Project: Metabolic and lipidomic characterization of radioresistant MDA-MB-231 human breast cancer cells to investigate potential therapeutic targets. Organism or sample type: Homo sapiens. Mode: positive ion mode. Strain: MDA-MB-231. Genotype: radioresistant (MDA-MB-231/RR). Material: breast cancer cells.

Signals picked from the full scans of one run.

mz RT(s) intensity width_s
762.9 104 2.6e4 2
832.4 104 2.4e4 3
815.9 104 2.2e4 4
626.0 104 2.2e4 4
795.2 104 1.9e4 3
748.5 104 2.3e4 2
633.0 104 2.1e4 9
718.9 104 2.0e4 2
595.1 104 3.3e4 1
794.7 104 3.0e4 1
687.6 104 2.5e4 8
613.1 104 2.5e4 7
1036.4 105 3.1e4 2
684.1 105 2.2e4 3
782.6 105 3.4e4 5
769.4 105 2.5e4 5
822.7 105 2.5e4 4
816.3 105 2.4e4 3
815.8 105 2.5e4 7
808.6 105 2.3e4 1
984.5 105 2.1e4 1
626.8 105 2.6e4 6
611.8 105 2.2e4 2
600.2 105 2.1e4 4
592.8 105 3.4e4 9
784.3 105 3.0e4 4
746.7 105 2.3e4 2
789.8 105 2.1e4 1
798.9 105 3.4e4 1
768.5 105 2.8e4 13
759.4 105 2.7e4 1
1036.8 105 2.3e4 19
601.0 105 1.9e4 3
1110.1 105 1.9e4 2
639.6 105 1.9e4 1
611.0 105 3.2e4 1
790.6 105 3.1e4 5
594.2 105 2.8e4 4
821.8 105 2.6e4 3
783.5 105 2.3e4 7
